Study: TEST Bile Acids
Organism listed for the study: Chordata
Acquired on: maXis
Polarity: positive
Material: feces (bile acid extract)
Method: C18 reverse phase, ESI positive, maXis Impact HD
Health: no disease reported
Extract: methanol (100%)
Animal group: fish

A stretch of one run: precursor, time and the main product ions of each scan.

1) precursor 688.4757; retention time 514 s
major (33-100%): 688.4766
moderate (8-33%): 216.1375,251.0926,308.1482,516.3306,576.3513,628.4543,629.4580,686.4603
minor (0-8%): 147.1188,262.1421,305.1697,326.1620,517.3268

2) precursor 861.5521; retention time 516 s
major (33-100%): 415.1757,471.2368,527.2999
moderate (8-33%): 163.1124,267.1238,416.1791,472.2406,528.3031,563.2280,581.2361,619.2919,675.3528,731.4124
minor (0-8%): 219.1735

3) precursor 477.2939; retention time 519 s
major (33-100%): 253.0428,309.1056
moderate (8-33%): 147.1203,254.0426,365.1659
minor (0-8%): 157.1251,271.0515,310.1047,362.2330,383.1828,461.3217

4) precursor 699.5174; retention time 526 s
major (33-100%): 699.5187
minor (0-8%): 184.0724,220.2221,291.1935,319.2144,355.0760,375.2606,431.3093,449.3242,450.2993,589.3925,696.4329,697.4378,697.4937

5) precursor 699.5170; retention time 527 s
major (33-100%): 699.5181
minor (0-8%): 173.1045,239.0927,253.1014,265.0769,267.0851,289.1122,291.1945,347.2512,348.2171,375.2852,696.4278,696.4663,697.5015

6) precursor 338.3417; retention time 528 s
major (33-100%): 100.0770,107.0828,111.0785,117.1097,135.1178,163.1511,198.2274,210.8749,222.9046,254.2533,275.2565,321.3148,336.1323,338.3450

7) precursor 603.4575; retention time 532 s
major (33-100%): 603.4620
moderate (8-33%): 319.2188,601.5246
minor (0-8%): 123.1192,177.1235,220.0612,263.1700,311.2538,317.1038,375.2498,550.2352,601.4398

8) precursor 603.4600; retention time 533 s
major (33-100%): 603.4586
moderate (8-33%): 291.1932,601.5306
minor (0-8%): 177.1281,207.0980,251.2380,263.1672,292.2014,313.2696,319.2228,333.1488,347.2233,348.2266,601.4521

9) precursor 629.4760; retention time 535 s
major (33-100%): 629.4764
moderate (8-33%): 291.1949
minor (0-8%): 167.1080,193.0485,239.0545,311.2622,313.2654,319.2190,320.2283,375.2570,533.1531

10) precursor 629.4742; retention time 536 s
major (33-100%): 629.4733
moderate (8-33%): 291.1906,319.2176
minor (0-8%): 135.1164,211.0541,230.0658,320.2212,341.1105,347.2266,355.0807

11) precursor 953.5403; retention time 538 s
major (33-100%): 163.1106,563.2287,564.2328,619.2894,675.3535,731.4151
moderate (8-33%): 149.0585,205.1184,415.1757,620.2944,676.3602,711.2762,732.4201,733.4343

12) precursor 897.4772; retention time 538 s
major (33-100%): 163.1115,563.2296,564.2294,619.2846,675.3556
moderate (8-33%): 107.0507,164.1143,205.1220,415.1738,416.1765,565.2369,620.2928,676.3591,731.4069

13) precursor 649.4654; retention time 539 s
major (33-100%): 649.4637
moderate (8-33%): 213.0739,537.3452,589.4387,647.4499
minor (0-8%): 195.0648,211.0573,214.0815,231.0912,294.1406,312.1449,365.1961,477.3124,535.3212

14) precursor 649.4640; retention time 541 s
major (33-100%): 213.0758,535.3261,647.4497,649.4667
moderate (8-33%): 195.0664,211.0585,365.1938,423.1997,477.3214,537.3310,589.4451
minor (0-8%): 294.1281,311.0801,587.4344

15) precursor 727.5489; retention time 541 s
major (33-100%): 727.5505
moderate (8-33%): 294.1324,347.2542,391.2770
minor (0-8%): 312.1428,382.2223,403.2810,404.2842,424.2652,442.2815,477.3159,554.4039,666.5286,685.4351

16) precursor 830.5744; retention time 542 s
major (33-100%): 830.5730
moderate (8-33%): 334.1642,352.1702,658.4254,770.5480,771.5617,828.5656
minor (0-8%): 145.0995,151.1508,288.1593,335.1681,353.1710,426.2600,718.4509

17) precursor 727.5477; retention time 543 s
major (33-100%): 727.5488
moderate (8-33%): 382.2238
minor (0-8%): 169.1544,207.1075,228.0881,251.0915,294.1357,308.1478,312.1445,375.2934,403.2835,404.2784,477.3208,666.5284

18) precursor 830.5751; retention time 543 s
major (33-100%): 830.5749
moderate (8-33%): 288.1557,334.1675,352.1781,770.5508,771.5526,828.5760
minor (0-8%): 184.0722,243.1434,270.1462,306.1702,658.4303,710.5231,827.5774

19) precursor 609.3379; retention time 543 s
major (33-100%): 609.3387
minor (0-8%): 109.1018,115.0760,141.1276,161.1302,183.1233,217.2050,223.0566,225.0998,251.2368,261.1389,307.3045,313.2785,606.4660

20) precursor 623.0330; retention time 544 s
major (33-100%): 477.9895,540.0062,623.0316
moderate (8-33%): 331.9525,393.9713,413.9774,415.9730,455.9864,475.9938,541.0071,558.0165
minor (0-8%): 289.9433,351.9594,457.9838

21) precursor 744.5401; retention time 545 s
major (33-100%): 744.5391
moderate (8-33%): 308.1490,632.4130,684.5193,742.5308
minor (0-8%): 123.1201,234.1517,290.1315,299.0607,305.1764,460.2661,572.4002,633.4259,685.5191

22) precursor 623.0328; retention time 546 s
major (33-100%): 477.9898,540.0062,623.0328
moderate (8-33%): 331.9549,351.9611,393.9704,413.9761,415.9729,455.9868,475.9949,541.0090,558.0169
minor (0-8%): 289.9443,457.9856

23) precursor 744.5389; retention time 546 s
major (33-100%): 744.5395
moderate (8-33%): 251.0927,308.1475,572.3936,632.4080,684.5123,742.5226
minor (0-8%): 184.0735,280.1559,290.1329,326.1536,400.2433,630.4023,685.5247

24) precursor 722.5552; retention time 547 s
major (33-100%): 251.0913,308.1493
moderate (8-33%): 216.1368,217.1281,218.1495,234.1525,244.1316,262.1458,272.1288,280.1544,288.1243,290.1398,309.1532,326.1601

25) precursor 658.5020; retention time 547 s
major (33-100%): 656.4867,658.5032
moderate (8-33%): 432.2358,434.2459,544.3633,546.3747
minor (0-8%): 95.0862,225.0767,227.0912,255.0352,545.3586,547.3829,548.3737,601.4464

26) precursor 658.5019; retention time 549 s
major (33-100%): 658.4991
moderate (8-33%): 546.3769,656.4832
minor (0-8%): 163.1476,181.0840,225.0712,414.2240,433.2398,434.2508,435.2595,483.3678,544.3542,547.3792,548.3777

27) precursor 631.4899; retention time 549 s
major (33-100%): 631.4894
moderate (8-33%): 347.2560
minor (0-8%): 166.0964,175.1348,220.1438,262.1212,271.0786,285.2369,311.2621,348.2595,403.2867,575.5081,585.5276,629.5170

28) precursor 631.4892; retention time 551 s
major (33-100%): 631.4908
moderate (8-33%): 347.2561
minor (0-8%): 109.1020,190.0912,280.1130,285.2399,307.2614,311.2519,321.2378,348.2621,375.2513,403.2808,629.4824,629.5532

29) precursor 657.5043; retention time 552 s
major (33-100%): 657.5082
moderate (8-33%): 347.2580
minor (0-8%): 109.1050,137.1341,185.0859,311.2523,317.2278,348.2650,403.2787,404.2898,434.2554

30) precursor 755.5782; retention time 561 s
major (33-100%): 755.5815
moderate (8-33%): 267.0817,285.0940
minor (0-8%): 184.0742,339.1368,347.2556,375.2872,403.2845,404.2795,431.3092,432.3235,515.3813,547.4734,645.4382

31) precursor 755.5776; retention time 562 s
major (33-100%): 755.5788
moderate (8-33%): 184.0738,221.0798,267.0843,285.1030
minor (0-8%): 198.1489,205.0854,222.0881,247.0720,249.0682,268.0879,347.2634,403.2791,431.3189

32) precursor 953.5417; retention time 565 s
major (33-100%): 563.2285,619.2925,675.3539
moderate (8-33%): 163.1123,415.1751,471.2393,564.2343,565.2372,620.2924,676.3556,731.4189,732.4216
minor (0-8%): 149.0593,205.1247

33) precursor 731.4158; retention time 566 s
major (33-100%): 163.1123,731.4217
moderate (8-33%): 107.0498,149.0579,164.1137,205.1224,563.2289
minor (0-8%): 121.0698,150.0640,177.1260,235.1372,415.1696,564.2324,569.3060

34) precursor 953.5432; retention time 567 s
major (33-100%): 563.2257,619.2874,675.3539
moderate (8-33%): 149.0614,163.1125,415.1736,471.2345,564.2295,620.2958,676.3512,731.4170,732.4189
minor (0-8%): 416.1743,729.2762

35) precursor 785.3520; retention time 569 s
major (33-100%): 184.0718,185.0677,236.2393,264.2670,290.1371,337.1459,369.2307,560.3307,674.4565,783.5865
moderate (8-33%): 146.0823,173.1510,265.2742,603.5828

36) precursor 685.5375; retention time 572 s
major (33-100%): 685.5375
minor (0-8%): 95.0835,193.0863,297.1908,312.2775,319.2272,340.2917,347.2502,375.2776,427.3077,431.3139,451.2310,683.5162

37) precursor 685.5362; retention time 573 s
major (33-100%): 685.5377
minor (0-8%): 133.0851,177.1569,195.1027,239.0766,339.2882,347.2563,355.0717,375.2861,376.2908,403.2903,431.3186,549.4826,571.4764

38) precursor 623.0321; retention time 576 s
major (33-100%): 477.9894,540.0069,623.0321
moderate (8-33%): 331.9548,351.9620,393.9689,413.9767,415.9743,455.9885,475.9946,541.0088,558.0175
minor (0-8%): 289.9448,457.9846

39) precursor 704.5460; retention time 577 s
major (33-100%): 286.1434,304.1560,322.1657,350.1607,434.2885,462.2853
moderate (8-33%): 190.1223,245.1207,287.1484,323.1642,435.2964,463.2888,701.5385,702.5434

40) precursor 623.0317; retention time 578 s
major (33-100%): 477.9891,540.0067,623.0325
moderate (8-33%): 331.9534,351.9591,393.9711,413.9769,415.9726,455.9870,475.9948,541.0102,558.0169
minor (0-8%): 289.9440,457.9862

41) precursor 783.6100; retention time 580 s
major (33-100%): 783.6107
moderate (8-33%): 181.1220,184.0722,393.3434
minor (0-8%): 95.0890,132.1008,231.1279,286.1645,336.2998,375.2830,397.2655,431.3137,439.3471,575.4971

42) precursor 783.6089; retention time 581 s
major (33-100%): 783.6098
moderate (8-33%): 184.0723,347.2524,431.3107
minor (0-8%): 97.0986,109.0777,126.0681,201.1522,235.0889,239.0872,251.1268,409.3158,514.4078,584.2336

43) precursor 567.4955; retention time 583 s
major (33-100%): 282.2781,310.3113,567.4940
moderate (8-33%): 283.2840,299.3091,311.3185,327.3371
minor (0-8%): 124.0895,281.2952,284.2891,292.3091,309.3259,340.9411,564.6075

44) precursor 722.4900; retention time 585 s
major (33-100%): 495.2654,551.3283,552.3317,607.3914,663.4537,685.4361
moderate (8-33%): 439.2044,496.2688,608.3954,664.4567
minor (0-8%): 497.2703,553.3340,609.3975,665.4603

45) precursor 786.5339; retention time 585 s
major (33-100%): 124.0873,495.2644,551.3293,607.3920
moderate (8-33%): 125.0854,496.2690,552.3318,608.3929,663.4565,664.4569
minor (0-8%): 439.2028,553.3326,609.3997,665.4672

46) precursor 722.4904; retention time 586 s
major (33-100%): 495.2661,551.3283,552.3320,607.3907,663.4534
moderate (8-33%): 439.2026,496.2697,608.3949,664.4575,685.4358
minor (0-8%): 440.2072,553.3356,609.3971,665.4597

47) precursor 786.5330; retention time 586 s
major (33-100%): 124.0865,495.2646,551.3270,607.3916
moderate (8-33%): 125.0812,496.2700,552.3357,608.3956,663.4579,664.4592
minor (0-8%): 123.0912,184.0733,439.2044,609.4008

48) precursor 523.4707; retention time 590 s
major (33-100%): 523.4706
minor (0-8%): 117.9586,156.9871,186.0208,192.1073,247.2139,521.2901

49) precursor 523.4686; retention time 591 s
major (33-100%): 523.4691
minor (0-8%): 115.9621,175.0220,358.1003,384.1895

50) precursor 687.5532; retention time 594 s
major (33-100%): 685.4349,687.5549
minor (0-8%): 158.9743,165.1690,367.3195,375.2782,401.3524,403.3310,409.3378,431.3104,459.3423,622.0326,673.5823,685.5445

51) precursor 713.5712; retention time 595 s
major (33-100%): 713.5666
minor (0-8%): 168.0630,197.0782,227.1008,274.2693,285.2429,347.2528,348.2582,375.2841,376.3011,377.3007,381.2050,403.2806,711.5698

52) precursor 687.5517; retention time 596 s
major (33-100%): 685.4333,687.5536
moderate (8-33%): 307.2629,367.3185,375.2877,673.5748
minor (0-8%): 123.1158,167.1427,183.1405,279.2793,335.2914,339.2862,349.2664,376.2833

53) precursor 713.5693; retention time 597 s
major (33-100%): 713.5707
minor (0-8%): 123.1162,168.0647,311.0818,347.2604,371.2587,375.2820,377.2744,403.2912,440.3185,577.5269,710.5208,711.5906,711.6402

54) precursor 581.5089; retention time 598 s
major (33-100%): 581.5149
moderate (8-33%): 579.4833
minor (0-8%): 148.1229,246.9895,297.2875,310.3097,579.4294

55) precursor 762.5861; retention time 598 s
major (33-100%): 762.5878
moderate (8-33%): 163.1552,184.0754,216.1363,306.1298,362.1937,418.2485,538.3466,650.4647,651.4661,759.5916,760.5622,760.6157
minor (0-8%): 606.4705

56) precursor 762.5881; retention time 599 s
major (33-100%): 538.3392,650.4601,762.5944
moderate (8-33%): 195.1778,260.1255,283.2628,380.2049,604.4521,607.4810,651.4767,759.5876,760.5849
minor (0-8%): 262.1454,438.2783

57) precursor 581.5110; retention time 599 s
major (33-100%): 581.5101
moderate (8-33%): 310.3242,579.5045
minor (0-8%): 115.9635,116.9687,262.1560,274.9408,299.3039,306.2954,323.0315,323.3040,523.0092

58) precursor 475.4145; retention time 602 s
major (33-100%): 107.0496,149.0605,163.1120
moderate (8-33%): 121.0662,164.1139
minor (0-8%): 108.0543,109.1077,147.0794,150.0635,205.1228,206.1286,363.1620,473.3519

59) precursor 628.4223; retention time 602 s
major (33-100%): 311.0808,572.3715,573.3753,574.3674
moderate (8-33%): 529.3179,530.3273,531.3238,532.3169,571.3642,575.3643,585.3874,587.3936,588.4031,589.4039

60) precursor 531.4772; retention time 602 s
major (33-100%): 107.0501
moderate (8-33%): 121.0658,147.0792,149.0596,163.1135
minor (0-8%): 108.0503,149.0938,150.0643,167.0688,203.1499,205.1202,205.1609,219.1689,515.4506

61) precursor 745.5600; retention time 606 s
major (33-100%): 745.5595
moderate (8-33%): 521.3066,633.4292,634.4367,743.5283,743.5807
minor (0-8%): 133.9792,211.2060,251.1912,431.3085,435.2697,495.3691,635.4152,635.4514

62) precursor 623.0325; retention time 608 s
major (33-100%): 477.9891,540.0066,623.0312
moderate (8-33%): 331.9510,351.9597,393.9702,413.9762,415.9716,455.9867,475.9944,541.0085,558.0187
minor (0-8%): 289.9427,457.9846

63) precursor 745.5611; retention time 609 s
major (33-100%): 241.0716,635.4448,745.5629
moderate (8-33%): 169.0470,196.0958,259.0872,521.3170,633.4441,636.4388,637.4581,741.5502,743.5261,743.5785
minor (0-8%): 145.0954

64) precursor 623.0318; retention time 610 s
major (33-100%): 477.9899,540.0065,558.0173,623.0330
moderate (8-33%): 331.9527,351.9617,393.9704,413.9765,415.9720,455.9862,475.9948,541.0128
minor (0-8%): 289.9429,457.9859

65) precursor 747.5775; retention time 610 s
major (33-100%): 745.5552,747.5744
moderate (8-33%): 523.3147,633.4290,635.4453
minor (0-8%): 301.1815,306.9885,311.2653,443.0073,443.4436,521.3232,617.5142,636.4523,744.5130

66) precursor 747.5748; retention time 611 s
major (33-100%): 745.5559,747.5742
moderate (8-33%): 133.9725,617.5189,634.4439,635.4415
minor (0-8%): 111.9694,279.0489,481.3393,521.3215,522.3105,523.3213,633.4391,745.6235

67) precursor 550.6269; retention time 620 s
major (33-100%): 550.6299
moderate (8-33%): 115.9636,132.9919,133.9744,177.1120,263.2372,289.2504,494.0040

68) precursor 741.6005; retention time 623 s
major (33-100%): 741.5991
minor (0-8%): 211.0790,231.0615,259.1615,285.0342,299.1853,333.1515,375.1136,431.3147,539.2681,634.9887,703.6226,739.6163,739.6922

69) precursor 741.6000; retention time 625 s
major (33-100%): 741.5995
minor (0-8%): 135.9740,167.0558,341.3001,375.2838,432.3144,685.4343,737.6330,739.6083

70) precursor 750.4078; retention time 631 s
major (33-100%): 709.3799,710.3838,711.3795
moderate (8-33%): 712.3860
minor (0-8%): 750.4072

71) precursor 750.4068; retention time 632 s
major (33-100%): 709.3797,710.3832,711.3807
moderate (8-33%): 712.3836
minor (0-8%): 693.3537,713.3856,750.4069

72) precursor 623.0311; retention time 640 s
major (33-100%): 477.9899,540.0048,558.0188,623.0339
moderate (8-33%): 331.9536,351.9638,393.9716,413.9790,415.9742,455.9910,475.9921,541.0141
minor (0-8%): 289.9422,416.9711

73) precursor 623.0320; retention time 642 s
major (33-100%): 477.9880,540.0072,558.0162,623.0325
moderate (8-33%): 289.9457,331.9516,351.9616,393.9695,413.9807,415.9708,455.9912,475.9952,541.0118
minor (0-8%): 287.9450

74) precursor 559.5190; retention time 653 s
major (33-100%): 559.5192
moderate (8-33%): 211.0298
minor (0-8%): 133.9797,205.9978,529.7739

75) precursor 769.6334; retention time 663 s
major (33-100%): 769.6312
minor (0-8%): 125.0923,160.9785,168.0637,192.0872,263.2472,323.0203

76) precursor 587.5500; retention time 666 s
major (33-100%): 587.5524
minor (0-8%): 133.9753,349.1823,585.4464,585.5018

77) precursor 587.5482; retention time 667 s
major (33-100%): 587.5513
minor (0-8%): 115.9618,136.0416,215.0311,233.0387,585.5014

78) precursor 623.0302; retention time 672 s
major (33-100%): 477.9865,540.0086,623.0347
moderate (8-33%): 351.9548,353.9600,393.9712,395.9692,413.9748,415.9682,455.9866,475.9912,541.0051,558.0098,621.4125

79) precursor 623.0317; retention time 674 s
major (33-100%): 540.0061,558.0168,623.0334
moderate (8-33%): 269.9412,289.9458,331.9557,393.9704,413.9698,415.9698,455.9916,475.9935,477.9863,541.0114,621.4231

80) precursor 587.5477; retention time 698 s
major (33-100%): 587.5491
minor (0-8%): 132.0022,255.0630,349.2054,520.0222

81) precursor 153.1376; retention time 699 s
major (33-100%): 153.1386
moderate (8-33%): 111.0895,125.1062
minor (0-8%): 96.0825,110.0604,135.9746,151.1209

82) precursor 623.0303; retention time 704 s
major (33-100%): 540.0065,623.0342
moderate (8-33%): 269.9411,309.9552,331.9555,393.9715,415.9672,455.9873,475.9944,477.9873,541.0063,558.0212,621.4163
minor (0-8%): 476.9943

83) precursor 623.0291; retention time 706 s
major (33-100%): 477.9953,540.0038,558.0118,623.0321
moderate (8-33%): 206.9779,289.9458,331.9492,351.9603,393.9692,415.9689,455.9866,475.9910,541.0054,621.4196

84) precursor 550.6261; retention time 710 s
major (33-100%): 550.6285
moderate (8-33%): 298.3470
minor (0-8%): 135.1153,153.0910,229.0779,259.0821,268.1506,313.1914,360.3274

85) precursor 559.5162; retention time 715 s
major (33-100%): 559.5179
moderate (8-33%): 117.9611
minor (0-8%): 163.0751,193.0105,237.0753,357.2020,444.3169,490.9803,557.4238

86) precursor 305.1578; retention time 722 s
major (33-100%): 305.1573
minor (0-8%): 126.0918,212.2405,242.1284,303.1817

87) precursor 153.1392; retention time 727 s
major (33-100%): 153.1392
moderate (8-33%): 96.0822,98.0872,111.0929
minor (0-8%): 110.0720,114.0885,123.0950,125.1041,138.1150

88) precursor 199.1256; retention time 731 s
major (33-100%): 181.1152
moderate (8-33%): 132.9601,153.0479,169.0778,182.1159
minor (0-8%): 123.0360,138.0630,154.0557,157.0806,169.0441,170.0479,170.0806,171.0802,181.0558

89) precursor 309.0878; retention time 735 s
major (33-100%): 228.0214,229.0158,268.0597
moderate (8-33%): 186.9925,188.9912,204.0178,227.0360,230.0167,231.0102,251.0368,268.3033,269.0623,270.0629,307.3026

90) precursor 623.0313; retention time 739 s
major (33-100%): 477.9873,540.0058,558.0177,623.0326
moderate (8-33%): 331.9535,393.9699,413.9792,415.9728,455.9866,475.9932,541.0098
minor (0-8%): 333.9503,351.9624,353.9550

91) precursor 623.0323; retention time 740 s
major (33-100%): 477.9882,540.0056,623.0329
moderate (8-33%): 331.9540,393.9714,413.9747,415.9730,455.9872,475.9941,541.0070,558.0167
minor (0-8%): 289.9421,351.9612,457.9825
